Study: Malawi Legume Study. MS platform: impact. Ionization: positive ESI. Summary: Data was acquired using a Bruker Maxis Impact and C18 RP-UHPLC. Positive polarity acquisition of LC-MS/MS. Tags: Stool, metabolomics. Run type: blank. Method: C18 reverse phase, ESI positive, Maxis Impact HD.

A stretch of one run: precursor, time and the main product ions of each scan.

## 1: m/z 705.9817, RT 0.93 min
246.9170:7 351.9730:6 463.4803:5 491.8081:5 517.9813:5 602.0295:10 622.0270:10 643.9348:5 644.0114:100 645.0122:10 677.9959:5 685.9914:4 705.9832:32

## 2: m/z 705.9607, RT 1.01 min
251.0809:5 266.8267:5 331.9486:6 339.2259:6 373.2372:5 461.1464:5 462.0345:5 468.8795:5 549.0270:6 602.0229:14 615.9005:5 622.0264:13 643.9128:7 644.0096:100 645.0180:14 646.0093:5 685.9810:5

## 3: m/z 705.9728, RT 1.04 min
84.9149:4 105.0342:5 256.9721:4 339.8650:4 413.9754:5 455.9917:5 521.2404:4 592.9525:5 602.0276:15 605.4642:5 622.0251:18 629.3693:5 641.0138:6 643.9277:6 644.0104:100 645.0213:13 652.8051:4 705.9800:38

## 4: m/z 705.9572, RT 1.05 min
392.0434:4 457.9836:4 602.0215:16 622.0368:4 643.8993:7 644.0115:100 645.0098:13 685.9741:5

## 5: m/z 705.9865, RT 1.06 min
356.9323:4 582.0245:9 596.7440:5 602.0140:6 644.0097:100 645.0189:15 646.0109:5 677.9846:5 705.9869:27

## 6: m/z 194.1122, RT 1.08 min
77.0040:31 84.0907:16 131.0166:13 135.0462:100 148.0766:33 151.9465:13 168.0697:16 170.9550:16 191.0333:16

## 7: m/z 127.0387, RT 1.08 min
84.0405:6 84.9591:54 97.0499:4 102.9696:19 120.9820:12 127.0404:100

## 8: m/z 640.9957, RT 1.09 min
131.9603:21 163.9561:21 166.0011:21 204.9783:31 232.9992:21 247.9247:30 252.9147:23 291.9174:23 311.9424:19 326.8509:22 335.7345:21 388.8080:26 401.2282:27 421.9620:20 428.8378:25 440.1506:20 455.9887:20 466.4410:23 529.2009:23 538.0253:23 540.0014:21 542.0177:37 556.8115:20 558.9718:39 563.4661:21 577.9352:20 582.0146:30 583.4512:29 597.3998:23 599.9877:20 601.9810:38 602.0254:100 603.0417:41 627.2385:21 631.0038:21 635.6123:21

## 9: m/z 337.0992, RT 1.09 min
124.0863:51 197.0405:43 204.8923:45 239.0370:38 246.8842:38 250.9488:57 255.1079:100 281.8861:34 294.8760:51 308.9910:64 313.2126:45 313.2404:53 316.0333:51 327.9078:68 331.2127:57

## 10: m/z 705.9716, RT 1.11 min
83.0230:6 582.0146:8 643.9059:7 644.0122:100 645.0151:19 677.9935:5 705.9756:22

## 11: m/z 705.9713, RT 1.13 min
82.9435:4 246.9272:5 401.9085:4 568.9373:5 590.4614:4 601.9475:5 602.0255:11 618.6144:5 644.0082:100 645.0120:23 705.9804:26

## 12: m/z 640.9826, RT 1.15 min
139.0506:40 229.9831:25 252.9706:28 290.9416:28 299.0691:23 346.9339:51 351.0030:31 362.0102:33 368.8993:25 371.9608:20 373.9534:34 376.9851:20 407.9142:24 414.9358:24 435.9857:25 448.9540:28 453.9987:23 455.9985:31 457.9839:42 468.2147:27 485.8273:29 494.4121:58 526.4114:28 540.0187:28 562.0204:20 564.0299:25 579.4108:29 581.7476:30 581.9987:46 602.0225:100 603.0226:42 604.0256:40 617.9561:25 620.9603:22 622.0259:45 637.9631:45

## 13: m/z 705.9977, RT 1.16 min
84.9598:9 245.9163:5 267.0605:7 347.8965:5 353.7763:8 356.9502:12 371.9758:16 372.1590:11 394.9789:5 398.0437:6 416.8396:8 417.9798:7 419.2624:8 466.9033:6 484.8672:9 487.3368:10 498.0040:12 500.8673:5 516.8558:7 518.0013:8 518.9799:6 535.9647:7 536.5245:5 569.8696:9 580.3066:5 599.9665:6 601.9797:9 603.0260:24 609.9537:9 622.0348:10 632.1588:6 644.0171:100 644.1678:6 644.9720:7 645.0062:19 667.0901:6

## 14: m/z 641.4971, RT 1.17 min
193.0024:41 206.9928:28 254.9295:39 258.9832:27 270.9831:30 274.9607:30 290.9094:35 312.9096:32 329.0543:27 339.2350:45 343.2260:28 355.2154:38 361.8800:51 363.9228:42 394.9875:41 459.4054:41 481.0644:42 481.8235:34 506.6978:27 518.0016:55 523.9493:48 528.8313:25 530.8104:31 535.9038:38 538.0134:46 541.8144:39 562.0082:55 563.1433:31 565.7365:28 583.0033:27 597.9643:27 602.0175:100 603.0000:30 604.0397:45 620.6573:49 631.7735:44

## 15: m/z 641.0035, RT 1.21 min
125.9912:10 208.9321:9 228.9773:10 237.0283:12 247.9350:10 250.9397:18 270.9219:10 278.8462:9 290.9280:10 327.2294:10 339.2139:9 348.6976:11 352.9453:9 352.9857:9 373.9732:10 433.0063:9 487.9948:12 501.9872:14 517.9371:11 518.0164:10 521.9950:12 544.7819:10 562.0245:18 564.7908:15 576.7715:12 582.0381:9 587.0370:9 590.8087:11 592.9786:10 600.9570:10 602.0179:50 603.0209:17 623.0536:9 628.3922:10 641.0071:100

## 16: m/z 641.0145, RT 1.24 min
138.9917:14 139.0440:20 155.8150:18 158.9993:13 165.0005:13 206.9335:18 208.0225:14 210.9199:15 222.9766:17 263.0901:17 289.9564:15 292.9230:16 334.9607:13 349.0142:17 371.9966:15 395.9747:16 416.3592:29 448.3692:15 454.8002:13 455.9867:14 491.6817:15 496.9850:13 498.0053:14 515.8740:15 520.5249:17 529.8243:16 560.9325:15 562.0154:25 573.1442:13 576.8097:15 582.0232:27 601.9297:23 602.0217:100 607.0237:18 620.0156:13

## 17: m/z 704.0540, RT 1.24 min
206.0361:5 251.9628:4 289.9286:4 309.9523:8 467.2028:4 480.9280:5 538.7935:5 542.6891:5 582.0161:9 602.0184:12 622.0405:9 622.9560:4 643.7295:5 644.0095:100 645.0127:13 650.0156:4

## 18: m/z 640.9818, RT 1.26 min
167.9593:14 204.9759:11 270.9840:11 279.0590:15 279.9824:12 292.0168:12 306.9369:17 311.9643:19 331.1990:15 344.9531:11 371.9778:9 373.9666:10 393.9661:14 420.8717:14 453.9822:10 479.5127:13 480.0521:11 518.0079:14 558.9595:13 562.8857:17 567.4944:11 593.1224:18 596.8408:10 598.4266:14 602.0287:100 603.0066:11 603.9763:11 605.5226:9 615.0902:12 617.9478:9 623.0363:9 631.9083:14

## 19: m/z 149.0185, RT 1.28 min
81.0683:32 99.0464:26 102.9693:26 105.0345:57 118.9823:28 122.0208:26 123.9829:34 129.9804:29 130.0856:25 132.0020:100 137.0380:29

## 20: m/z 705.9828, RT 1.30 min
602.0192:8 644.0109:100 645.0055:15 705.9812:27

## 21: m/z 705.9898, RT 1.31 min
449.4632:5 602.0154:9 622.0438:7 644.0105:100 645.0173:19 664.3676:6 677.9924:5

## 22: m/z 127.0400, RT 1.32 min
81.0250:5 84.9574:65 98.9965:6 102.9690:10 112.0199:6 114.0265:8 120.9830:7 127.0394:100

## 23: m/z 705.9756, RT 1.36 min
193.0642:5 232.0916:4 246.9590:5 248.9129:4 275.9009:5 277.0614:4 289.9568:5 392.3981:5 489.9424:5 499.9915:5 500.3761:6 504.2680:5 517.9953:5 582.0201:4 597.8712:5 600.9103:5 602.0275:12 621.9802:4 622.0273:8 644.0106:100 644.9993:19 659.9217:5 678.0279:6 684.4097:5 704.2515:5 705.9747:17

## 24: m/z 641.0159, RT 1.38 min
204.9738:59 212.9765:27 221.9403:24 242.9542:25 256.9326:25 290.7758:25 303.9754:21 316.8238:23 332.8826:22 332.9393:21 351.9635:23 361.0794:24 371.0818:34 373.9601:21 389.0928:34 398.9623:24 449.4041:24 454.0031:25 469.1303:26 479.0067:24 483.2014:23 517.9886:23 540.0020:20 543.5272:23 551.4165:36 553.0580:21 562.0054:43 575.4027:32 579.9006:26 593.4020:29 602.0184:100 617.9786:28 622.0287:25 637.9650:37

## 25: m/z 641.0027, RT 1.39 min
247.9182:18 254.9320:13 262.9467:22 267.9770:12 309.9504:15 317.1658:13 327.3570:16 327.9391:13 329.9644:12 339.1338:13 352.8696:15 353.9553:12 360.8987:14 366.8582:17 375.0474:12 412.1771:19 486.8305:16 490.6664:12 508.4739:20 556.8766:12 561.9996:17 579.9816:12 582.0138:12 583.0300:17 597.4084:12 602.0148:71 603.0179:54 603.4108:19 617.9885:21 619.9738:12 621.9858:12 622.0225:15 635.8340:12 638.2003:20 639.4366:15 641.0066:100

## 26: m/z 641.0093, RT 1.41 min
187.9579:10 204.9699:11 226.9507:11 247.9108:9 248.9848:16 254.9253:10 336.9451:12 340.2167:11 352.9540:11 362.1295:12 363.9957:11 382.9521:13 384.9877:10 405.0822:10 435.9239:11 454.8896:11 456.2923:16 483.1842:10 506.9697:10 521.9991:18 537.6750:15 562.8619:10 579.8524:9 583.0238:10 597.1266:12 602.0276:43 615.9327:10 615.9758:13 617.9757:11 620.5866:11 622.0312:11 641.0076:100

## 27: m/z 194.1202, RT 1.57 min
99.9866:7 113.9406:5 121.0649:6 131.9507:7 135.0427:23 137.1320:7 179.1144:8 183.0319:18 185.0011:12 194.1193:100

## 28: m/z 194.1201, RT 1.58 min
91.9539:5 117.0005:6 120.0751:10 126.9614:8 129.9735:7 135.0455:23 156.9857:7 170.9757:7 183.0025:8 191.0231:6 194.1176:100

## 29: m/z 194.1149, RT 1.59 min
85.9416:7 99.9874:7 107.0855:9 135.0450:50 136.0486:6 142.9781:13 165.0049:6 169.9565:7 194.1170:100

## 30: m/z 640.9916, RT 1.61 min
90.9758:11 160.9877:17 202.9807:10 226.9151:12 264.9481:10 286.9036:11 287.9832:16 309.9491:10 314.9548:12 319.0328:12 331.1158:10 338.1148:10 356.0137:11 370.8616:16 374.9756:14 393.9693:9 444.8033:13 445.0571:12 450.0823:11 455.9935:9 479.9799:15 518.0066:10 525.1498:12 541.3927:12 542.0131:18 552.3455:16 557.9440:10 582.0168:18 583.7024:11 599.9718:11 602.0303:100 603.0259:15 609.8806:13 610.7158:13 618.9604:13 637.9961:26

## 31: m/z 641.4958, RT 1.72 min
123.0161:17 125.9947:31 161.0003:15 165.9452:12 226.9204:17 229.9235:12 245.9396:20 262.8929:12 272.9402:18 289.9398:12 312.9357:15 328.8909:12 351.9739:12 368.8598:14 430.9197:15 431.9260:15 434.9934:12 435.9800:16 438.7850:17 476.3005:15 481.0132:20 501.8919:16 518.0118:40 530.4284:24 542.0052:13 577.9531:12 581.0707:20 582.0333:18 584.1327:14 594.9985:17 601.9288:20 602.0271:100 603.0192:23 603.2610:15 622.0330:27 637.9940:19

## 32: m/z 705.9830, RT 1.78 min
255.9259:4 370.8480:8 383.8951:4 384.8713:6 391.2316:4 406.9935:5 428.8106:4 476.7480:6 518.0119:4 577.9369:4 585.9418:5 602.0161:21 622.0417:8 640.9991:5 644.0075:100 703.9872:11 705.9813:15

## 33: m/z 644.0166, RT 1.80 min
83.0235:1 191.9551:1 265.9442:1 301.8705:1 303.9067:1 309.1534:1 323.9532:1 328.8617:1 336.9431:1 401.7887:1 405.4490:1 427.9242:1 432.9733:1 446.9499:1 476.8970:1 477.9776:1 483.1491:1 501.9751:1 515.4946:1 519.0173:1 528.9297:1 538.0196:1 545.9277:1 562.0176:1 572.8687:2 582.0146:1 591.8693:1 595.3870:1 602.0200:5 628.0430:1 640.8940:2 641.0009:15 641.2422:1 641.5054:3 642.0056:5 644.0130:100

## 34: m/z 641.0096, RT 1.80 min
162.9628:9 204.9748:8 212.9162:8 243.9398:8 254.9275:10 264.9347:11 318.2019:9 374.0341:9 390.8586:10 393.9651:15 402.3581:8 450.8175:8 455.9728:9 455.9987:10 459.3615:11 470.4340:12 477.9935:9 481.6867:11 501.1609:9 527.6287:21 538.0209:8 540.0317:8 542.0146:8 546.1889:11 562.0081:18 579.3181:9 582.0084:21 585.0079:9 602.0304:100 603.0468:14 604.0140:11 617.9627:9 618.9604:8 618.9986:18 637.9969:13 641.0024:93

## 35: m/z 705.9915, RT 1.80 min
83.0099:5 84.0826:7 245.9364:5 262.9799:5 287.0307:6 314.9833:6 333.1887:7 372.1033:6 401.9445:7 477.9826:5 478.2704:9 491.8348:9 501.5114:7 502.9467:7 519.0579:9 533.4606:8 554.9219:5 572.1198:6 583.0371:7 602.0237:7 603.0257:5 606.9754:5 622.0140:9 630.0005:6 637.9722:5 641.0267:7 644.0070:100 645.0286:19 645.9960:13 648.8231:6 657.9800:7 665.9537:5 685.8748:5 685.9606:10 703.4594:7 703.9764:5

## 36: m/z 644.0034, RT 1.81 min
143.1096:1 244.9245:1 255.0419:1 272.9339:1 274.9398:1 299.9857:1 336.9648:1 340.9357:1 352.9489:1 371.9832:1 393.9706:1 417.7114:1 418.8317:1 436.9115:1 454.0029:1 470.4454:1 499.9911:1 501.9923:1 506.5431:1 517.9970:1 523.0236:1 538.0096:1 558.1306:1 577.9449:1 580.2887:1 582.0081:1 596.6824:1 600.9196:1 602.0170:5 605.5688:1 623.0505:1 632.1134:1 637.9470:1 641.0065:17 641.5219:3 644.0112:100

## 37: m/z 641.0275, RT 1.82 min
186.9175:14 200.9833:13 246.9163:13 269.0059:22 285.1687:13 309.9474:14 362.7896:11 381.0102:11 384.8514:14 417.0065:14 442.0179:11 455.9860:16 458.4858:16 459.9878:15 487.2668:16 490.8859:14 517.9977:21 537.9841:12 545.8164:11 547.2789:15 562.0390:11 582.0214:23 590.8466:15 599.8885:23 602.0245:100 603.0186:18 617.9735:18 632.0004:20

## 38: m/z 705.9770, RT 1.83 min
87.0828:7 228.9718:7 229.0126:9 322.8991:5 333.9550:8 336.9456:7 353.0617:7 364.8284:5 365.1172:6 370.0225:7 412.7538:6 465.7127:6 471.5472:11 478.9928:6 497.7884:8 521.8568:6 527.0668:6 538.8007:6 539.0398:9 562.0200:6 568.4048:10 569.8942:7 581.8243:7 582.0103:13 584.9390:7 602.0175:17 617.7454:6 622.0165:13 625.3466:6 641.5021:13 643.8627:9 643.9247:6 644.0089:100 645.0174:12 685.9988:12 705.9756:21

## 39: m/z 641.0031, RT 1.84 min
185.0279:6 202.8454:6 227.9263:7 232.9307:8 248.9130:5 268.9571:6 285.9555:6 292.9464:8 327.9943:7 358.0050:7 393.9708:7 422.8276:6 436.8378:7 451.2255:6 456.0044:7 460.9860:7 484.4349:6 485.1758:6 487.8263:5 515.9299:10 518.0039:6 518.5059:7 518.9287:6 538.0107:5 539.0003:10 540.0273:7 560.9265:5 561.6935:7 580.4878:6 582.0114:5 590.9338:11 594.5763:5 602.0172:45 603.0627:5 637.9617:5 641.0025:100

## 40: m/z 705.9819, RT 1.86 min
133.0479:6 216.9529:6 246.9193:8 263.0822:9 284.9615:6 316.9643:8 341.2236:8 342.0626:6 345.9196:8 373.9643:8 381.7351:9 385.0367:8 393.4749:7 399.0689:8 407.0778:17 429.7499:9 455.9856:13 468.9672:6 496.1413:10 510.7401:13 527.1702:6 545.9129:8 559.6115:8 578.9576:6 579.5455:13 602.0280:19 621.0031:8 622.0187:8 638.4957:9 641.9807:7 644.0087:100 645.0333:17 652.0101:9 675.4358:6 677.9640:7 705.9903:23
